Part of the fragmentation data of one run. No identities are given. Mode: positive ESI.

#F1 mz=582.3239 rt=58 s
**Big peaks (>30%)** 129.062; 215.112; 582.324
**Mid-size peaks (10-30%)** 84.031; 240.113; 351.153
**Small peaks (<10%)** 70.010; 130.064; 187.075; 216.116; 240.078; 343.223; 368.177; 465.240

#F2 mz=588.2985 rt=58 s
**Big peaks (>30%)** 187.077; 202.054; 285.100; 303.113
**Mid-size peaks (10-30%)** 259.081; 268.071; 275.117; 286.092; 304.112; 384.178
**Small peaks (<10%)** 198.059; 257.103; 402.191; 558.016

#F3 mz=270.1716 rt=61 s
**Big peaks (>30%)** 183.119; 211.117
**Mid-size peaks (10-30%)** 98.012; 141.064; 195.061; 270.172
**Small peaks (<10%)** 86.046; 110.026; 138.029; 166.088; 168.891; 184.125; 195.918; 212.118

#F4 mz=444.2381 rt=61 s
**Big peaks (>30%)** 147.040; 230.088; 244.107
**Mid-size peaks (10-30%)** 70.010; 86.047; 130.010; 173.095; 227.077; 245.109
**Small peaks (<10%)** 128.066; 213.061

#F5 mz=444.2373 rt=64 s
**Big peaks (>30%)** 147.040; 230.088; 244.107
**Mid-size peaks (10-30%)** 70.010; 130.012; 169.099; 173.094; 227.076; 245.107
**Small peaks (<10%)** 84.028; 129.064; 213.061; 228.074; 231.093

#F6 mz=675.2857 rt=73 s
**Big peaks (>30%)** 332.131; 333.135
**Mid-size peaks (10-30%)** 157.061; 185.062; 235.070; 245.053
**Small peaks (<10%)** 181.030; 217.057; 227.040; 246.053; 314.119; 326.119; 344.132; 365.120

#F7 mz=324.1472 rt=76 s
**Big peaks (>30%)** 272.115
**Mid-size peaks (10-30%)** 199.044; 229.130
**Small peaks (<10%)** 131.041; 153.031; 178.059; 183.116; 195.047; 200.127; 210.064; 212.957; 214.997; 227.083; 273.116

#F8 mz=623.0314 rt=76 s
**Big peaks (>30%)** 477.982; 540.001; 623.031
**Mid-size peaks (10-30%)** 393.960; 415.963; 455.979; 475.986; 558.013
**Small peaks (<10%)** 289.925; 331.939; 351.947; 413.967; 457.978; 541.004

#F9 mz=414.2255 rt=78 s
**Big peaks (>30%)** 147.040; 244.106
**Mid-size peaks (10-30%)** 70.010; 130.009; 143.080; 227.078; 245.106
**Small peaks (<10%)** 86.046; 98.930; 116.942; 148.042; 171.079; 292.963; 337.092

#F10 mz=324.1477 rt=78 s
**Big peaks (>30%)** 272.115
**Mid-size peaks (10-30%)** 70.011; 183.117; 200.122; 213.061; 255.086; 273.116; 277.117
**Small peaks (<10%)** 104.945; 169.050; 178.056; 210.062; 213.095; 280.969

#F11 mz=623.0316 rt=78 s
**Big peaks (>30%)** 477.984; 540.003; 623.033
**Mid-size peaks (10-30%)** 393.960; 413.966; 415.962; 455.981; 475.988; 558.015
**Small peaks (<10%)** 289.926; 331.940; 351.946; 457.976; 541.006

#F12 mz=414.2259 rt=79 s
**Big peaks (>30%)** 147.039; 244.106
**Mid-size peaks (10-30%)** 70.009; 86.045; 130.008; 143.079; 245.106; 337.087
**Small peaks (<10%)** 163.006; 227.077; 252.946; 292.968; 330.942; 331.205

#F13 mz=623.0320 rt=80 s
**Big peaks (>30%)** 477.983; 540.003; 623.032
**Mid-size peaks (10-30%)** 331.938; 393.960; 413.968; 415.964; 455.979; 475.988; 558.014
**Small peaks (<10%)** 289.925; 351.947; 457.978; 541.007

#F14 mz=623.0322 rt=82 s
**Big peaks (>30%)** 477.983; 540.003; 623.032
**Mid-size peaks (10-30%)** 393.959; 413.968; 415.962; 455.980; 475.987; 558.014
**Small peaks (<10%)** 289.923; 331.939; 351.946; 457.976; 541.005

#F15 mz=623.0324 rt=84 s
**Big peaks (>30%)** 477.983; 540.003; 623.033
**Mid-size peaks (10-30%)** 393.960; 413.967; 415.962; 455.980; 475.988; 541.005; 558.015
**Small peaks (<10%)** 289.924; 331.938; 351.949; 457.977

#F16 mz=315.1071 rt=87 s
**Big peaks (>30%)** 149.023
**Mid-size peaks (10-30%)** 98.928; 104.987; 176.958
**Small peaks (<10%)** 105.992; 116.944; 150.025; 151.026; 194.971; 274.960; 292.963

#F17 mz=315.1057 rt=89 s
**Big peaks (>30%)** 104.988; 149.023
**Mid-size peaks (10-30%)** 98.928
**Small peaks (<10%)** 116.944; 150.025; 152.968; 154.901; 176.957; 194.970; 292.963

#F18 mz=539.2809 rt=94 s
**Big peaks (>30%)** 127.045; 155.047; 215.114; 385.199; 482.256; 539.280
**Mid-size peaks (10-30%)** 228.071; 268.109; 272.137; 325.133; 386.202
**Small peaks (<10%)** 171.044; 339.184; 483.263

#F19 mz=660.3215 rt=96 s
**Big peaks (>30%)** 171.044; 373.197
**Mid-size peaks (10-30%)** 256.144; 284.139; 285.144; 374.198
**Small peaks (<10%)** 86.045; 102.008; 159.041; 356.169; 367.186; 458.178; 571.281; 572.279

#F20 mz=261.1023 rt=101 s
**Big peaks (>30%)** 98.928; 116.943; 134.957
**Mid-size peaks (10-30%)** 107.005; 136.037
**Small peaks (<10%)** 119.006; 152.972; 154.038; 155.045; 157.978; 176.975; 194.988; 200.953

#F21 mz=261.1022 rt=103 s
**Big peaks (>30%)** 98.928; 116.943
**Mid-size peaks (10-30%)** 107.004; 134.957; 136.037; 152.971
**Small peaks (<10%)** 154.037; 155.045; 158.962; 176.975

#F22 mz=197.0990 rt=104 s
**Big peaks (>30%)** 98.928; 132.919; 138.027; 150.932
**Mid-size peaks (10-30%)** 70.903; 72.883; 90.899; 110.027; 111.940; 116.944; 134.957; 142.916; 155.937; 195.060

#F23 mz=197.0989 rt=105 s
**Big peaks (>30%)** 98.928; 132.919; 138.027; 150.932
**Mid-size peaks (10-30%)** 72.883; 90.898; 110.026; 116.943; 134.957; 142.916; 154.038; 155.939; 168.945; 195.058

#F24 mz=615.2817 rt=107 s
**Big peaks (>30%)** 247.088
**Mid-size peaks (10-30%)** 129.061; 248.092; 369.163; 615.282
**Small peaks (<10%)** 150.022; 181.066; 209.064; 222.097; 240.111; 286.118; 351.153; 352.158; 466.226

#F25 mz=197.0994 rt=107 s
**Big peaks (>30%)** 98.928; 132.918; 138.028; 150.933
**Mid-size peaks (10-30%)** 72.883; 90.898; 100.896; 110.027; 116.943; 123.001; 134.957; 142.916; 154.038; 195.059

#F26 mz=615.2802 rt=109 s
**Big peaks (>30%)** 247.088; 615.281
**Mid-size peaks (10-30%)** 129.062; 240.110; 248.092; 351.152; 369.163
**Small peaks (<10%)** 150.021; 181.066; 209.064; 222.099; 370.168; 376.144; 466.224

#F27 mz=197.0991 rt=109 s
**Big peaks (>30%)** 98.928; 116.943; 132.919; 138.027; 150.932
**Mid-size peaks (10-30%)** 70.904; 90.898; 134.957; 142.915; 155.939; 168.948; 173.952; 195.057
**Small peaks (<10%)** 123.001

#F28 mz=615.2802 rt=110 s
**Big peaks (>30%)** 247.088
**Mid-size peaks (10-30%)** 129.062; 240.110; 248.092; 369.163; 615.282
**Small peaks (<10%)** 70.011; 150.023; 209.063; 222.097; 286.118; 351.151; 358.130; 466.225

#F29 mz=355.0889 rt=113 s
**Big peaks (>30%)** 163.005
**Mid-size peaks (10-30%)** 135.005; 144.991
**Small peaks (<10%)** 164.008

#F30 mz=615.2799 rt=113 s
**Big peaks (>30%)** 247.088
**Mid-size peaks (10-30%)** 129.061; 240.108; 248.090; 286.121; 351.156; 369.163; 615.283
**Small peaks (<10%)** 150.020; 163.006; 209.064; 249.081; 337.171; 466.221

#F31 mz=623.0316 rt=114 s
**Big peaks (>30%)** 477.983; 540.003; 558.013; 623.032
**Mid-size peaks (10-30%)** 393.960; 413.966; 415.962; 455.980; 475.987; 541.004
**Small peaks (<10%)** 291.921; 331.938; 351.945; 353.942

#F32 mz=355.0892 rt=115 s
**Big peaks (>30%)** 163.005
**Mid-size peaks (10-30%)** 135.004; 144.992
**Small peaks (<10%)** 116.990; 164.007

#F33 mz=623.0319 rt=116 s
**Big peaks (>30%)** 477.983; 540.003; 558.014; 623.032
**Mid-size peaks (10-30%)** 393.960; 413.968; 415.963; 455.981; 475.985
**Small peaks (<10%)** 289.925; 331.938; 351.946; 457.977; 541.004

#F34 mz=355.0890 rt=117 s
**Big peaks (>30%)** 163.005
**Mid-size peaks (10-30%)** 135.005; 144.992
**Small peaks (<10%)** 164.006

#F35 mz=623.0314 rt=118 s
**Big peaks (>30%)** 477.983; 540.002; 623.032
**Mid-size peaks (10-30%)** 393.960; 413.966; 415.963; 455.978; 475.988; 558.013
**Small peaks (<10%)** 289.926; 331.937; 351.944; 457.975; 541.004

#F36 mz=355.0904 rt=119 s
**Big peaks (>30%)** 163.005
**Mid-size peaks (10-30%)** 135.005; 144.991
**Small peaks (<10%)** 116.991; 164.008

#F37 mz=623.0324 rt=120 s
**Big peaks (>30%)** 477.983; 540.003; 558.014; 623.032
**Mid-size peaks (10-30%)** 393.959; 413.967; 415.964; 455.981; 475.987; 541.006
**Small peaks (<10%)** 331.938; 351.947; 353.944; 457.976

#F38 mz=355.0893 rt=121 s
**Big peaks (>30%)** 163.004
**Mid-size peaks (10-30%)** 135.005; 144.991; 164.008

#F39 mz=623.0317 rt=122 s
**Big peaks (>30%)** 477.982; 540.003; 623.032
**Mid-size peaks (10-30%)** 393.959; 413.968; 415.961; 455.980; 475.987; 541.005; 558.013
**Small peaks (<10%)** 289.924; 331.938; 351.946; 353.942

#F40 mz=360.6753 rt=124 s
**Big peaks (>30%)** 110.027; 116.027; 129.061
**Mid-size peaks (10-30%)** 83.995; 163.041; 166.028; 176.085; 223.130; 226.096; 289.141; 292.965; 355.143
**Small peaks (<10%)** 156.045; 235.090

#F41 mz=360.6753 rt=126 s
**Big peaks (>30%)** 110.026; 116.027; 129.061
**Mid-size peaks (10-30%)** 70.010; 83.992; 84.030; 104.988; 163.041; 166.026; 176.086; 244.105; 251.129; 292.969; 337.135

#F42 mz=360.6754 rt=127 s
**Big peaks (>30%)** 110.027; 116.028; 129.061
**Mid-size peaks (10-30%)** 70.011; 84.030; 156.040; 166.025; 176.088; 226.093; 235.094; 289.136; 337.138; 360.675
**Small peaks (<10%)** 104.987

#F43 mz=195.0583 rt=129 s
**Big peaks (>30%)** 138.027
**Mid-size peaks (10-30%)** 110.027; 123.001; 150.933; 195.059
**Small peaks (<10%)** 83.009; 132.919; 139.030

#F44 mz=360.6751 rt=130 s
**Big peaks (>30%)** 110.027; 116.028; 129.062; 289.141
**Mid-size peaks (10-30%)** 83.995; 84.029; 166.027; 181.029; 197.100; 215.111; 226.092; 235.093; 251.128; 355.148

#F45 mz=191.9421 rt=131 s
**Big peaks (>30%)** 138.027
**Mid-size peaks (10-30%)** 110.027; 123.001
**Small peaks (<10%)** 83.009; 150.933

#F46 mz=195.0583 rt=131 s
**Big peaks (>30%)** 138.027; 195.058
**Mid-size peaks (10-30%)** 110.027; 123.001
**Small peaks (<10%)** 83.010; 139.030

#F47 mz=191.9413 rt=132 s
**Big peaks (>30%)** 138.027
**Mid-size peaks (10-30%)** 110.026; 123.001
**Small peaks (<10%)** 83.009

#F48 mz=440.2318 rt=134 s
**Big peaks (>30%)** 127.046; 155.046
**Mid-size peaks (10-30%)** 86.010; 86.046; 143.044; 156.048; 171.043; 175.083; 183.116; 195.059; 212.075; 240.149; 399.185; 416.209

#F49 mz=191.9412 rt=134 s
**Big peaks (>30%)** 138.027
**Mid-size peaks (10-30%)** 110.027; 123.001
**Small peaks (<10%)** 83.009; 108.994; 132.918

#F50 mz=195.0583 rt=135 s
**Big peaks (>30%)** 138.027
**Mid-size peaks (10-30%)** 110.027; 123.001; 195.058
**Small peaks (<10%)** 83.009; 108.995; 132.919; 139.030; 150.932

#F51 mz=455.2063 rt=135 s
**Big peaks (>30%)** 215.113
**Mid-size peaks (10-30%)** 70.011; 167.048; 195.049; 216.114
**Small peaks (<10%)** 83.993; 127.045; 129.062; 169.103; 213.059; 241.056

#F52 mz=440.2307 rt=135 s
**Big peaks (>30%)** 127.046; 155.046; 171.043
**Mid-size peaks (10-30%)** 70.010; 86.046; 129.061; 143.044; 183.118; 250.133; 255.126; 268.144; 278.129; 325.176; 399.181

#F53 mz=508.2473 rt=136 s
**Big peaks (>30%)** 110.027; 195.057; 227.091; 508.249
**Mid-size peaks (10-30%)** 163.005; 166.030; 171.043; 209.076; 241.046; 336.047; 391.198; 419.192; 481.131
**Small peaks (<10%)** 138.027

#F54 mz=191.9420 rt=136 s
**Big peaks (>30%)** 110.026; 138.027
**Small peaks (<10%)** 108.993; 123.000; 150.932

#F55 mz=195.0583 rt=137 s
**Big peaks (>30%)** 138.027
**Mid-size peaks (10-30%)** 110.027; 195.058
**Small peaks (<10%)** 83.009; 123.001; 132.919; 139.030; 150.933

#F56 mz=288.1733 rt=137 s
**Big peaks (>30%)** 86.046
**Mid-size peaks (10-30%)** 118.044; 129.061; 175.076
**Small peaks (<10%)** 120.039; 143.080; 157.063; 171.081

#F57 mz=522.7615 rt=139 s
**Big peaks (>30%)** 86.046; 148.024; 185.061; 235.069; 332.130
**Mid-size peaks (10-30%)** 70.011; 129.062; 131.077; 157.061; 240.111; 242.126; 333.135; 444.236; 472.234

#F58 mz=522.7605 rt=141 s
**Big peaks (>30%)** 86.046; 185.060; 235.068; 332.129
**Mid-size peaks (10-30%)** 129.061; 131.078; 148.022; 157.061; 187.079; 242.126; 314.118; 333.135; 357.166; 472.233

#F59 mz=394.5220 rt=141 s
**Big peaks (>30%)** 83.993; 84.030; 110.027; 130.009; 148.024; 223.130; 245.089; 251.127
**Mid-size peaks (10-30%)** 70.011; 86.045; 102.009; 129.061; 240.113; 361.185

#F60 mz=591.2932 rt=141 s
**Big peaks (>30%)** 185.060; 223.130; 235.068; 251.128; 332.132; 591.290
**Mid-size peaks (10-30%)** 110.027; 333.129; 361.187; 376.185; 411.716; 424.708; 501.224; 582.288

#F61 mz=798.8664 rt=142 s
**Big peaks (>30%)** 143.080; 272.104; 551.753; 552.252; 632.780
**Mid-size peaks (10-30%)** 145.010; 171.043; 171.078; 442.219; 552.753; 713.815; 714.317; 796.381; 798.869

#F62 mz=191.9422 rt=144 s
**Big peaks (>30%)** 138.028
**Mid-size peaks (10-30%)** 83.009; 110.026; 123.002; 150.933
**Small peaks (<10%)** 132.918; 142.913

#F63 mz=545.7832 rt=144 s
**Big peaks (>30%)** 127.046; 155.046; 203.074; 260.102
**Mid-size peaks (10-30%)** 70.009; 169.100; 171.045; 204.078; 242.091; 261.107; 367.183; 368.187; 402.222; 545.781

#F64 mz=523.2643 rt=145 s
**Big peaks (>30%)** 217.091
**Mid-size peaks (10-30%)** 70.011; 127.045; 129.063; 218.095; 357.163
**Small peaks (<10%)** 155.046; 171.044; 187.078; 215.111; 243.087; 244.105; 369.200; 466.259

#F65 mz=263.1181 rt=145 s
**Big peaks (>30%)** 120.038
**Mid-size peaks (10-30%)** 98.929; 103.008; 116.027; 176.990; 195.005
**Small peaks (<10%)** 70.011; 84.031; 102.921; 110.025; 116.944; 134.956; 163.002; 214.991

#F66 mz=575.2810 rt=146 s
**Big peaks (>30%)** 216.115; 230.089; 231.091
**Mid-size peaks (10-30%)** 70.011; 215.113; 217.108; 243.111; 244.112; 245.108; 331.147; 428.205
**Small peaks (<10%)** 133.022; 232.093; 575.281

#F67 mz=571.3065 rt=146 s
**Big peaks (>30%)** 215.112; 230.089
**Mid-size peaks (10-30%)** 213.060; 231.092; 243.111
**Small peaks (<10%)** 70.010; 133.021; 197.099; 216.115; 329.167

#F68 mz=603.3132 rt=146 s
**Big peaks (>30%)** 244.106
**Mid-size peaks (10-30%)** 147.040; 169.100; 197.099; 245.109; 603.313
**Small peaks (<10%)** 70.010; 136.036; 233.102; 261.101; 360.178; 407.182; 504.238

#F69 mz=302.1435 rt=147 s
**Big peaks (>30%)** 70.011; 130.009; 136.036; 147.039; 169.100; 197.099; 227.077; 233.103; 244.106
**Mid-size peaks (10-30%)** 72.026; 83.994; 115.043; 234.106; 261.103

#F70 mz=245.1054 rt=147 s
**Big peaks (>30%)** 168.047; 170.063; 172.079; 182.064
**Mid-size peaks (10-30%)** 120.039; 130.024; 146.023; 157.053; 167.040; 171.071; 183.066; 185.962; 228.078
**Small peaks (<10%)** 98.927

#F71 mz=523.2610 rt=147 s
**Big peaks (>30%)** 217.092
**Mid-size peaks (10-30%)** 70.010; 127.047; 129.063; 155.046; 203.074; 215.111; 218.094; 243.085; 254.126; 314.153
**Small peaks (<10%)** 86.009; 244.074; 244.108

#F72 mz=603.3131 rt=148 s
**Big peaks (>30%)** 244.106
**Mid-size peaks (10-30%)** 147.039; 169.101; 197.100; 245.109; 603.313
**Small peaks (<10%)** 136.036; 227.079; 233.103; 261.103; 407.182; 504.243

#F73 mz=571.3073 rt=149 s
**Big peaks (>30%)** 215.112; 230.088
**Mid-size peaks (10-30%)** 231.093; 243.112; 428.205
**Small peaks (<10%)** 70.011; 86.046; 120.038; 133.020; 197.101; 213.060; 216.116; 329.166; 331.145

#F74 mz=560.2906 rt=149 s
**Big peaks (>30%)** 203.075; 217.092; 231.073
**Mid-size peaks (10-30%)** 70.011; 127.045; 129.061; 155.047; 230.127; 329.201
**Small peaks (<10%)** 84.031; 86.046; 185.062; 218.095; 311.188

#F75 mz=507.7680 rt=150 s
**Big peaks (>30%)** 217.091; 314.155
**Mid-size peaks (10-30%)** 70.010; 110.027; 218.095; 266.104; 315.156; 345.152; 363.164; 473.221; 474.204; 475.208; 476.254; 491.229

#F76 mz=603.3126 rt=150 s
**Big peaks (>30%)** 244.107
**Mid-size peaks (10-30%)** 147.041; 169.100; 197.099; 245.110; 407.184; 603.313
**Small peaks (<10%)** 130.011; 136.036; 227.077; 233.103; 261.103; 360.181; 504.245

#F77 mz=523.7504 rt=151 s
**Big peaks (>30%)** 217.092
**Mid-size peaks (10-30%)** 70.010; 110.026; 227.089; 244.106; 314.156; 436.176
**Small peaks (<10%)** 86.045; 155.045; 203.073; 244.071; 337.086; 359.107; 487.210

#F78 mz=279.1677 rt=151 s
**Big peaks (>30%)** 98.928; 116.028; 116.943; 129.062
**Mid-size peaks (10-30%)** 70.010; 84.030; 120.037; 134.956; 158.961; 176.975; 194.975; 210.133; 230.126; 256.141

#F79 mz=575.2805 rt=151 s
**Big peaks (>30%)** 120.039; 217.106; 331.146; 428.206
**Mid-size peaks (10-30%)** 70.010; 143.044; 171.043; 198.096; 216.071; 226.092; 245.106; 417.187; 429.210; 575.283

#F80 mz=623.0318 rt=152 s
**Big peaks (>30%)** 477.983; 540.003; 558.014; 623.032
**Mid-size peaks (10-30%)** 393.962; 413.968; 415.964; 455.981; 475.987; 541.004
**Small peaks (<10%)** 291.921; 331.940; 351.945; 457.976

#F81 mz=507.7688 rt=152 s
**Big peaks (>30%)** 217.093; 314.155; 474.203
**Mid-size peaks (10-30%)** 110.027; 155.054; 266.104; 296.142; 337.086; 345.154; 346.138; 363.164; 473.221; 476.257; 491.229

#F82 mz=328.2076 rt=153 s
**Big peaks (>30%)** 70.010; 215.112; 229.130
**Mid-size peaks (10-30%)** 83.994; 86.045; 110.026; 129.061; 149.023; 230.133
**Small peaks (<10%)** 72.027; 84.030; 169.101; 176.084; 197.099

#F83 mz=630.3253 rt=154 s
**Big peaks (>30%)** 244.106
**Mid-size peaks (10-30%)** 147.040; 245.108; 630.325
**Small peaks (<10%)** 129.062; 227.079; 240.111; 369.179; 387.193; 391.188

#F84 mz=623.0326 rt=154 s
**Big peaks (>30%)** 477.983; 540.003; 623.032
**Mid-size peaks (10-30%)** 393.960; 413.966; 455.980; 475.989; 558.014
**Small peaks (<10%)** 289.923; 331.938; 351.946; 415.964; 457.977; 541.004

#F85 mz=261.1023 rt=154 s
**Big peaks (>30%)** 98.929; 116.943; 120.039
**Mid-size peaks (10-30%)** 134.957; 170.036
**Small peaks (<10%)** 86.010; 110.028; 114.011; 152.971; 158.961; 176.977; 194.988

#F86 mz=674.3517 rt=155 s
**Big peaks (>30%)** 244.106
**Mid-size peaks (10-30%)** 233.103; 245.109; 504.245
**Small peaks (<10%)** 70.010; 147.040; 171.082; 261.104; 505.239

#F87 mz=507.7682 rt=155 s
**Big peaks (>30%)** 217.092; 266.101; 314.155; 363.168
**Mid-size peaks (10-30%)** 70.010; 110.027; 315.159; 328.173; 337.087; 345.154; 346.136; 473.214; 474.204; 476.259

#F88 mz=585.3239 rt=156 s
**Big peaks (>30%)** 226.094; 339.189; 486.251; 585.324
**Mid-size peaks (10-30%)** 70.011; 148.023; 169.100; 197.100; 198.098; 214.129; 325.172; 344.167; 438.265; 487.252

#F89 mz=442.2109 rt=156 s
**Big peaks (>30%)** 86.046; 102.009; 110.027; 129.063; 140.032; 181.028; 185.061; 199.043; 203.075; 217.055; 231.074; 235.095; 245.055; 253.107

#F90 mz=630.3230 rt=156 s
**Big peaks (>30%)** 244.106
**Mid-size peaks (10-30%)** 147.040; 245.109; 387.190; 630.324
**Small peaks (<10%)** 155.046; 197.099; 217.092; 227.082; 240.111; 312.178; 369.181; 391.185; 627.373

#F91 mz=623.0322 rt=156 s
**Big peaks (>30%)** 477.982; 540.002; 623.031
**Mid-size peaks (10-30%)** 393.959; 413.967; 415.964; 455.979; 475.987; 541.005; 558.013
**Small peaks (<10%)** 289.924; 331.937; 351.948; 559.016

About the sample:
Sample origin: Bifidobacterium longum subsp. infantis
MS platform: impact HD
Run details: treatment: coffee extract; extract: 50% methanol-water; setting: anaerobic; time: 48 h; strain: ATCC 15697; medium: diluted BHI
Study: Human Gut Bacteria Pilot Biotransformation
